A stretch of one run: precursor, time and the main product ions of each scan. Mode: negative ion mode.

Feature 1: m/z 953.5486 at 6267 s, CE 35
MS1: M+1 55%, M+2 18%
699.5608(32.1%);700.5629(96.7%);850.0139(2.2%);937.8315(2.7%);938.8322(100.0%);939.8297(3.1%)

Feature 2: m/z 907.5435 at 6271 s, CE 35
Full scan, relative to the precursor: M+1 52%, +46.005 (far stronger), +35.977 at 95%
283.9463(48.5%);284.0157(44.8%);284.0981(51.1%);328.0410(56.8%);328.1172(41.7%);328.1893(77.9%);405.8068(100.0%);475.8539(43.3%);476.0050(44.2%);534.0331(44.0%);581.7750(54.3%);581.8340(58.7%);592.3022(64.8%);631.5516(50.5%);700.0773(49.0%);700.6929(59.9%);789.3041(89.6%);789.5873(46.9%);792.8204(49.6%);793.2114(67.3%);793.5624(56.2%);825.7789(80.2%);826.1605(57.5%);826.3026(43.6%);833.3162(55.0%);840.3031(55.5%);840.9138(50.1%)

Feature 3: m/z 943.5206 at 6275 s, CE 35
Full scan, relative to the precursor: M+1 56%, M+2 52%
276.2600(47.6%);276.2900(33.4%);290.0990(38.7%);339.9121(31.5%);339.9461(47.2%);381.0526(100.0%);395.6713(43.3%);409.7100(31.5%);524.2021(39.0%);524.3169(40.3%);538.9027(41.1%);581.3806(33.1%);581.7229(41.5%);608.1780(41.1%);608.4200(28.6%);673.2291(37.7%);690.4482(32.0%);762.2289(28.5%);795.7837(29.9%);795.9392(35.0%);796.1322(40.4%);796.5861(30.9%);865.0712(29.6%);878.7493(36.2%);879.1251(43.1%);920.8444(78.7%)

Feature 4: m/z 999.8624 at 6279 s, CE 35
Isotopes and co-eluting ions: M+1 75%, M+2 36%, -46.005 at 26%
334.8616(47.2%);361.7098(18.6%);361.7426(22.3%);372.1672(21.8%);381.0479(62.2%);390.9062(27.0%);480.4759(38.2%);552.5164(100.0%);552.5731(31.4%);636.8674(24.5%);637.3502(30.7%);649.6625(20.7%);649.9148(27.0%);675.2149(26.6%);690.2516(22.5%);715.9127(28.7%);734.0113(25.7%);734.6725(28.0%);850.0132(50.1%);924.5898(21.2%);941.2412(31.0%);941.7458(25.2%)

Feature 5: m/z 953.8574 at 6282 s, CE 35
346.8696(59.9%);346.9935(74.3%);358.2984(55.2%);358.3317(50.8%);385.8143(53.5%);388.9103(77.4%);388.9451(61.2%);405.2825(82.2%);704.5256(100.0%);708.9365(54.1%)

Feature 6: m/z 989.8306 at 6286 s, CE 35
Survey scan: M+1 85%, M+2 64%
293.8181(24.4%);301.8691(23.9%);357.9021(36.3%);381.0645(84.2%);442.1688(37.2%);458.4802(39.6%);488.3153(32.6%);488.4172(28.1%);526.2472(29.9%);526.5604(24.9%);613.6920(33.4%);661.6434(47.3%);661.9937(30.2%);662.0593(24.5%);735.9785(31.9%);736.1965(36.7%);736.4703(39.6%);849.5754(45.9%);850.0460(100.0%);936.7361(29.0%);936.8666(43.6%)

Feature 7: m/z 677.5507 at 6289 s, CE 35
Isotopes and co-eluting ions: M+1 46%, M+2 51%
250.0155(22.1%);317.6852(37.4%);334.8230(37.1%);334.8797(88.4%);340.3726(43.3%);346.2030(27.9%);346.2578(26.5%);346.2709(27.8%);480.2564(27.7%);480.5655(32.0%);482.2456(23.5%);482.3225(28.9%);485.5109(25.4%);531.9744(28.5%);532.0941(28.8%);552.5452(100.0%);613.3889(36.8%);613.7750(27.2%)

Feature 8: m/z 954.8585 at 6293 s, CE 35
699.5606(43.8%);700.5631(100.0%);850.0654(2.1%);937.8311(8.5%);938.8331(98.6%)

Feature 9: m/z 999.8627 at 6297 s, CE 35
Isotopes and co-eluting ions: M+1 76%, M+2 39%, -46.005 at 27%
349.2235(29.0%);381.0709(94.4%);402.3940(29.9%);409.0338(41.8%);409.3132(37.4%);480.4073(35.1%);482.1397(27.9%);492.3570(29.0%);492.4143(30.9%);502.3138(84.7%);504.8852(41.2%);552.5706(64.0%);581.6589(72.9%);589.8867(44.5%);590.2665(35.6%);619.3762(27.1%);619.7623(30.5%);741.1502(28.5%);741.8751(27.2%);789.3517(100.0%);808.2745(30.5%);809.0038(33.6%);809.2025(32.1%);925.2128(30.8%);925.9907(34.5%);961.3746(38.2%);961.5903(39.1%)

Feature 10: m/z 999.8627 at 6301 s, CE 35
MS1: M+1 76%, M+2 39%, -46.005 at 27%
364.9683(41.1%);365.0558(29.5%);365.1160(41.3%);379.9967(41.2%);395.7643(35.1%);395.7907(34.6%);402.8081(33.4%);403.0389(39.1%);442.1263(31.1%);453.6637(30.8%);568.4340(32.5%);568.5406(31.0%);581.9162(30.1%);582.1506(57.2%);582.6387(30.1%);582.7166(33.9%);584.2288(37.9%);584.3392(30.2%);619.2586(56.5%);648.7751(29.8%);649.4825(30.9%);653.6401(29.4%);825.3193(38.0%);849.4294(31.6%);850.0378(100.0%)

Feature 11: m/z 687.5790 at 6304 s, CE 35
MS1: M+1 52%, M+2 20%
204.1743(9.9%);204.1993(12.1%);204.2281(9.3%);223.0498(11.4%);223.1128(9.4%);255.1546(11.4%);255.2332(39.6%);279.1487(10.9%);279.2330(100.0%);279.2939(9.2%);280.2362(88.9%);280.2987(10.0%);283.2476(10.4%);283.2625(9.0%);301.7756(10.9%);308.7866(12.1%);324.9141(13.5%);324.9877(9.9%);344.1645(9.2%);344.1947(9.1%);344.2314(9.5%);420.2196(11.4%);437.9007(23.2%);552.5485(54.2%);554.1662(9.5%);581.7988(13.0%)

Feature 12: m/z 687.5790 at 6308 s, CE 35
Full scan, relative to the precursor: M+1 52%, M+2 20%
190.1804(43.0%);190.2173(52.6%);194.1074(79.8%);195.8612(94.0%);321.8000(50.3%);380.9447(71.0%);381.0476(64.9%);381.0744(72.0%);389.7335(49.2%);389.8006(81.4%);389.8380(50.5%);390.0763(63.0%);391.1820(65.2%);469.6925(41.1%);502.3105(96.5%);519.9761(47.1%);552.5089(59.6%);552.5587(57.7%);552.6364(51.3%);579.1108(46.5%);581.7098(42.4%);613.7614(53.1%);614.0532(49.0%);614.1469(52.3%);615.3996(41.8%);615.7209(48.1%);650.0679(100.0%);650.2732(77.6%);681.4422(57.6%);682.0796(63.0%)

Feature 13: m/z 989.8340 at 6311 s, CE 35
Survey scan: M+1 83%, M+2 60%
355.6950(34.4%);388.2229(26.1%);429.2491(33.5%);526.1904(73.0%);547.5782(41.4%);547.6654(34.4%);552.5189(98.0%);552.6295(27.4%);581.3987(31.3%);613.5481(26.9%);613.6542(27.6%);647.5558(33.4%);647.6987(28.6%);667.0064(26.0%);667.1137(34.8%);667.5145(33.3%);850.0222(100.0%)

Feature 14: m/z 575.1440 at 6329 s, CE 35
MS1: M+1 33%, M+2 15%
169.1530(20.1%);177.8940(40.1%);211.7992(22.6%);228.1092(22.3%);228.1308(25.5%);267.9544(22.7%);267.9768(21.0%);267.9856(21.3%);299.0569(55.5%);334.8634(56.3%);337.7967(20.2%);354.1589(29.4%);363.8508(37.0%);389.8055(24.8%);389.9040(19.9%);395.9693(26.8%);409.2728(43.9%);429.1924(21.0%);429.3873(27.7%);466.3673(19.8%);502.2960(74.2%);526.2319(52.7%);530.7703(17.9%);532.1611(100.0%);532.2733(20.1%);545.1725(42.5%);552.5197(76.5%);558.8654(39.6%)

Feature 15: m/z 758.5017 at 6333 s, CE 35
219.9495(26.0%);235.9352(30.1%);236.2188(30.3%);260.7516(34.3%);268.9093(28.3%);281.2967(27.4%);281.3484(36.9%);294.2650(43.1%);311.9210(29.8%);311.9870(27.9%);321.0253(27.7%);321.0917(32.6%);329.7256(31.1%);334.8502(61.9%);399.7747(34.8%);409.2623(68.1%);456.2297(27.3%);468.2265(26.6%);478.3568(30.8%);480.3301(31.5%);480.4487(55.6%);487.9239(41.7%);502.2778(100.0%);552.5123(86.6%);552.6186(34.1%);580.9973(37.4%);581.1156(41.3%);589.1147(26.0%);624.3252(25.9%);658.2579(31.6%);658.5132(39.2%);684.1069(25.8%);684.5488(34.6%);690.8741(36.5%);726.5141(27.8%);726.8873(40.9%)

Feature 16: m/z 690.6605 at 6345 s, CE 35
189.0715(29.7%);205.1076(36.2%);232.1050(65.4%);325.9361(26.3%);326.0313(51.3%);334.8820(85.5%);357.0127(26.0%);357.1039(34.3%);357.1883(28.8%);396.2952(27.9%);409.2965(100.0%);413.7958(28.6%);413.8408(32.7%);413.9725(37.4%);425.0382(85.2%);456.2621(34.8%);473.4826(31.1%);480.6658(28.7%);501.6678(37.0%);502.0114(29.4%);502.1216(32.0%);540.6716(27.2%);540.8636(62.5%);541.0210(28.6%);552.4697(35.8%);603.2536(46.0%);603.3674(47.8%);603.6252(33.5%);603.8248(40.1%)

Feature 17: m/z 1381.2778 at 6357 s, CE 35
414.3587(28.1%);421.3449(47.9%);445.3033(30.9%);518.8407(56.6%);526.0254(29.3%);581.5683(59.1%);626.6885(47.9%);657.0875(44.1%);657.4064(28.3%);699.1453(30.5%);699.5353(54.5%);850.0553(100.0%);906.5009(34.4%);906.8010(26.7%);1008.7161(29.9%);1009.4119(29.1%);1105.0750(87.5%);1106.0195(38.8%);1106.8173(32.3%);1208.0612(36.1%);1209.8486(34.2%);1210.1556(39.5%);1210.4773(46.6%)

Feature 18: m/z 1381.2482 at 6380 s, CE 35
441.9362(28.0%);446.1198(27.3%);456.3842(23.9%);526.1406(23.6%);552.3828(28.1%);601.9310(29.9%);615.3394(24.2%);615.4598(33.0%);717.4580(29.1%);765.8254(31.2%);789.3072(64.6%);1060.2540(27.5%);1061.0287(28.5%);1105.0295(100.0%);1227.7874(67.0%)

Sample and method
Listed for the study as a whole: Petroselinum crispum, blank sample
Mass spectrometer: LTQ-FT (Thermo Fisher Scientific)
Run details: tissue: shoot; organism: Petroselinum crispum; treatment: greenhouse grown, 15N labeled
Data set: LC-MS analysis of parsley
